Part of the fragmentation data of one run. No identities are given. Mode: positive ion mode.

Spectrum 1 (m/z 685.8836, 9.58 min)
• 384.4722 ... 76
• 385.4736 ... 29
• 401.2841 ... 16
• 457.3684 ... 19
• 513.4535 ... 41
• 569.5389 ... 21
• 625.6178 ... 45
• 626.6211 ... 24
• 647.6099 ... 62
• 648.6112 ... 19
• 667.8630 ... 100
• 668.8706 ... 45
• 683.8702 ... 18
• 685.8806 ... 35

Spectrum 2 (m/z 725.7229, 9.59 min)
• 101.1077 ... 100
• 102.1122 ... 11
• 685.6920 ... 7
• 723.7693 ... 5
• 723.8524 ... 6
• 725.7292 ... 5

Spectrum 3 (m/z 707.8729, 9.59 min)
• 101.1086 ... 23
• 102.1104 ... 3
• 175.2010 ... 3
• 193.2256 ... 3
• 227.2858 ... 7
• 228.2864 ... 2
• 365.2739 ... 24
• 366.2768 ... 5
• 467.4951 ... 2
• 699.7333 ... 2
• 704.7700 ... 3
• 705.7362 ... 5
• 705.8608 ... 35
• 707.8738 ... 100

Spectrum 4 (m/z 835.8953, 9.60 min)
• 99.1167 ... 8
• 115.1181 ... 3
• 117.1350 ... 5
• 157.1814 ... 9
• 175.1991 ... 5
• 207.2039 ... 4
• 233.2634 ... 3
• 235.2516 ... 4
• 244.2595 ... 3
• 293.3165 ... 3
• 832.9082 ... 3
• 833.4174 ... 27
• 833.9191 ... 31
• 835.8959 ... 100

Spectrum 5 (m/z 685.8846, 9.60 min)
• 384.4720 ... 75
• 400.4708 ... 17
• 401.2819 ... 20
• 457.3682 ... 27
• 513.4517 ... 31
• 514.4564 ... 21
• 569.5406 ... 25
• 625.6147 ... 41
• 626.6248 ... 21
• 647.6093 ... 28
• 667.8665 ... 100
• 668.8688 ... 48
• 683.8694 ... 53
• 685.8835 ... 28

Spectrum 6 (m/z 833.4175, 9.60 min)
• 99.1174 ... 27
• 115.1178 ... 20
• 117.1342 ... 28
• 157.1835 ... 37
• 175.1980 ... 16
• 206.2165 ... 13
• 207.2063 ... 20
• 215.2447 ... 20
• 233.2666 ... 19
• 264.2780 ... 13
• 429.4396 ... 11
• 583.6119 ... 11
• 830.9417 ... 18
• 833.4169 ... 100

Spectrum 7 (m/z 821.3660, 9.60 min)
• 81.0611 ... 6
• 99.1152 ... 8
• 117.1348 ... 9
• 157.1825 ... 18
• 215.2447 ... 9
• 233.2616 ... 6
• 235.2482 ... 10
• 764.8160 ... 7
• 797.8613 ... 6
• 798.3558 ... 6
• 818.3907 ... 23
• 818.8875 ... 38
• 819.3904 ... 12
• 821.3706 ... 100

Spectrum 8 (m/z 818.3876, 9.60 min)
• 99.1133 ... 17
• 157.1808 ... 54
• 235.2496 ... 14
• 764.8173 ... 24
• 797.8510 ... 20
• 798.3558 ... 25
• 798.8658 ... 14
• 814.8537 ... 20
• 815.3532 ... 32
• 815.8777 ... 57
• 816.3817 ... 29
• 816.4050 ... 32
• 816.8854 ... 37
• 818.3879 ... 100

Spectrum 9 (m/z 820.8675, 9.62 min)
• 81.0598 ... 8
• 99.1173 ... 8
• 117.1339 ... 12
• 157.1818 ... 31
• 175.1980 ... 7
• 206.2156 ... 5
• 215.2456 ... 9
• 235.2493 ... 8
• 264.2858 ... 10
• 797.8512 ... 5
• 798.3612 ... 7
• 818.3887 ... 40
• 818.8916 ... 45
• 820.8643 ... 100

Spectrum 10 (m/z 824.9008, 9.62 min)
• 81.0610 ... 10
• 99.1165 ... 21
• 117.1334 ... 12
• 157.1803 ... 41
• 206.2186 ... 13
• 233.2640 ... 10
• 235.2493 ... 14
• 264.2809 ... 11
• 293.3151 ... 13
• 820.8663 ... 68
• 821.3666 ... 100
• 821.8668 ... 62
• 822.3686 ... 21
• 822.8677 ... 15

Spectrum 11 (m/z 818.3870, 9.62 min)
• 99.1169 ... 27
• 117.1344 ... 16
• 157.1825 ... 35
• 215.2426 ... 13
• 233.2626 ... 13
• 764.8141 ... 9
• 797.8468 ... 17
• 798.3551 ... 29
• 814.8525 ... 23
• 815.3503 ... 30
• 815.8748 ... 39
• 816.3770 ... 43
• 816.8778 ... 22
• 818.3863 ... 100

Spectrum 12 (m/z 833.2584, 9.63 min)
• 99.0986 ... 27
• 115.0946 ... 9
• 117.1116 ... 14
• 157.1500 ... 23
• 175.1654 ... 13
• 206.1784 ... 11
• 215.2032 ... 13
• 235.2066 ... 7
• 293.2579 ... 8
• 322.2874 ... 8
• 438.3779 ... 7
• 830.7834 ... 19
• 831.2803 ... 13
• 833.2582 ... 100

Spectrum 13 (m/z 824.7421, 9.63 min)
• 81.0454 ... 16
• 99.0974 ... 30
• 117.1115 ... 18
• 157.1509 ... 48
• 206.1785 ... 31
• 215.2046 ... 15
• 233.2195 ... 15
• 235.2056 ... 26
• 264.2318 ... 22
• 293.2596 ... 13
• 820.7081 ... 73
• 821.2131 ... 100
• 821.7115 ... 58
• 822.2137 ... 18

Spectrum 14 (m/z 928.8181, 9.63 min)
• 87.0591 ... 45
• 117.1111 ... 34
• 175.1644 ... 25
• 203.1640 ... 19
• 389.3255 ... 19
• 447.3773 ... 22
• 621.5377 ... 22
• 737.6417 ... 21
• 795.6960 ... 23
• 907.7800 ... 23
• 908.2816 ... 31
• 925.8379 ... 28
• 926.8555 ... 26
• 928.8233 ... 100

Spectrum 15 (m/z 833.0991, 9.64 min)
• 99.0787 ... 18
• 101.0935 ... 5
• 117.0902 ... 10
• 157.1209 ... 27
• 175.1312 ... 6
• 206.1386 ... 8
• 215.1629 ... 12
• 233.1764 ... 8
• 235.1620 ... 7
• 264.1798 ... 5
• 829.5605 ... 5
• 830.6256 ... 12
• 831.1207 ... 11
• 833.1002 ... 100

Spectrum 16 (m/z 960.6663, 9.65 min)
• 81.0299 ... 2
• 117.0908 ... 5
• 175.1309 ... 3
• 233.1717 ... 4
• 291.2209 ... 2
• 331.2126 ... 2
• 337.1036 ... 5
• 956.2328 ... 2
• 956.6902 ... 2
• 957.1794 ... 5
• 957.6852 ... 5
• 958.1877 ... 27
• 958.6914 ... 29
• 960.6659 ... 100

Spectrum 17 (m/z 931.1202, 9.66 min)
• 81.0294 ... 3
• 87.0427 ... 10
• 117.0891 ... 4
• 203.1290 ... 4
• 233.1711 ... 3
• 447.2900 ... 2
• 907.6138 ... 7
• 908.1155 ... 7
• 908.6149 ... 4
• 927.1826 ... 2
• 928.1432 ... 34
• 928.6457 ... 35
• 929.1559 ... 35
• 931.1219 ... 100

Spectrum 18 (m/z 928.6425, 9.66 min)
• 81.0296 ... 7
• 87.0427 ... 47
• 117.0905 ... 12
• 175.1306 ... 8
• 203.1289 ... 9
• 233.1734 ... 8
• 737.5077 ... 7
• 907.6161 ... 21
• 908.1207 ... 22
• 908.6188 ... 11
• 925.6628 ... 15
• 926.1633 ... 19
• 926.6826 ... 14
• 928.6415 ... 100

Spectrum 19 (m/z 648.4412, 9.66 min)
• 81.0300 ... 6
• 117.0901 ... 12
• 175.1304 ... 7
• 186.1233 ... 4
• 215.1449 ... 6
• 233.1726 ... 6
• 244.1655 ... 7
• 247.8286 ... 4
• 267.1782 ... 3
• 337.1043 ... 34
• 338.1046 ... 5
• 646.4518 ... 3
• 646.7859 ... 4
• 648.4421 ... 100

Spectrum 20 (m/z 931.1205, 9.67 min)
• 81.0290 ... 2
• 87.0429 ... 11
• 117.0892 ... 2
• 203.1255 ... 3
• 737.5193 ... 2
• 879.0985 ... 2
• 907.6165 ... 8
• 908.1218 ... 7
• 908.6294 ... 3
• 909.1240 ... 2
• 928.1429 ... 29
• 928.6457 ... 31
• 929.1517 ... 22
• 931.1212 ... 100

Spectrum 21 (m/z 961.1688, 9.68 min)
• 81.0284 ... 2
• 115.0738 ... 1
• 117.0908 ... 4
• 175.1332 ... 4
• 186.1241 ... 1
• 244.1674 ... 1
• 389.2506 ... 1
• 957.1829 ... 2
• 957.6764 ... 2
• 958.1885 ... 20
• 958.6940 ... 26
• 959.1925 ... 15
• 959.6639 ... 14
• 961.1686 ... 100

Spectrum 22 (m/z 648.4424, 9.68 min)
• 81.0300 ... 8
• 115.0714 ... 2
• 117.0898 ... 9
• 175.1324 ... 6
• 186.1236 ... 5
• 215.1431 ... 4
• 233.1750 ... 3
• 244.1660 ... 4
• 267.1766 ... 4
• 337.1026 ... 17
• 338.1037 ... 3
• 641.1151 ... 3
• 646.4584 ... 3
• 648.4426 ... 100

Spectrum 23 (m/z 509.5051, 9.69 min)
• 226.2170 ... 6
• 243.2450 ... 3
• 253.2637 ... 12
• 254.2482 ... 62
• 255.2508 ... 8
• 271.2744 ... 15
• 272.2763 ... 3
• 281.2952 ... 10
• 282.2798 ... 56
• 283.2840 ... 10
• 299.3054 ... 15
• 300.3098 ... 3
• 310.3108 ... 7
• 509.5053 ... 100

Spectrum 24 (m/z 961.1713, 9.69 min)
• 115.0746 ... 1
• 117.0904 ... 6
• 175.1336 ... 5
• 186.1259 ... 1
• 233.1728 ... 3
• 255.1568 ... 1
• 679.4527 ... 1
• 957.1988 ... 2
• 957.6816 ... 3
• 958.1951 ... 19
• 958.6942 ... 16
• 959.1953 ... 12
• 959.6641 ... 13
• 961.1716 ... 100

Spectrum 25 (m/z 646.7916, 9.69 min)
• 81.0299 ... 33
• 117.0900 ... 100
• 175.1326 ... 63
• 186.1256 ... 34
• 215.1473 ... 34
• 233.1762 ... 42
• 244.1645 ... 22
• 247.8289 ... 25
• 267.1758 ... 20
• 273.1885 ... 21
• 302.2080 ... 16
• 337.1061 ... 52
• 389.2585 ... 17
• 646.7912 ... 31

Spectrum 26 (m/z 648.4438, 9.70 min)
• 81.0307 ... 5
• 117.0903 ... 14
• 175.1322 ... 7
• 186.1238 ... 9
• 215.1445 ... 6
• 233.1753 ... 3
• 244.1659 ... 3
• 247.8313 ... 4
• 273.1894 ... 4
• 302.2089 ... 2
• 337.1044 ... 11
• 646.4589 ... 4
• 646.7940 ... 5
• 648.4438 ... 100

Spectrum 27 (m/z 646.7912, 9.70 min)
• 81.0300 ... 33
• 117.0909 ... 100
• 175.1317 ... 50
• 186.1229 ... 53
• 215.1467 ... 41
• 233.1744 ... 30
• 244.1664 ... 26
• 247.8296 ... 33
• 267.1745 ... 22
• 291.2165 ... 19
• 337.1027 ... 45
• 389.2511 ... 19
• 429.2866 ... 18
• 646.7950 ... 31

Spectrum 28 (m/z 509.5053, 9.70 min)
• 225.2330 ... 5
• 226.2175 ... 12
• 253.2628 ... 13
• 254.2488 ... 69
• 255.2516 ... 18
• 271.2739 ... 16
• 272.2792 ... 5
• 281.2965 ... 13
• 282.2793 ... 78
• 283.2820 ... 16
• 299.3062 ... 15
• 300.3119 ... 4
• 310.3108 ... 9
• 509.5057 ... 100

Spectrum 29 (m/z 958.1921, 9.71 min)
• 115.0737 ... 7
• 117.0896 ... 21
• 157.1021 ... 5
• 175.1318 ... 21
• 233.1756 ... 11
• 389.2531 ... 4
• 447.2917 ... 4
• 505.3359 ... 4
• 563.3782 ... 5
• 853.5786 ... 4
• 949.6746 ... 4
• 955.7121 ... 12
• 956.2175 ... 20
• 958.1931 ... 100

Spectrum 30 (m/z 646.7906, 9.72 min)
• 81.0301 ... 66
• 117.0894 ... 100
• 175.1312 ... 57
• 186.1226 ... 70
• 215.1446 ... 58
• 233.1733 ... 38
• 244.1660 ... 48
• 247.8289 ... 35
• 267.1758 ... 37
• 273.1878 ... 39
• 302.2086 ... 24
• 325.2165 ... 21
• 337.1049 ... 34
• 646.7874 ... 44

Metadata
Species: Homo sapiens
MS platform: maXis
Study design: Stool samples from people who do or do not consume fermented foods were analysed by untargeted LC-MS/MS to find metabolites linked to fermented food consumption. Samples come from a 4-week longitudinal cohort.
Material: feces
Data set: Danone fermentation study
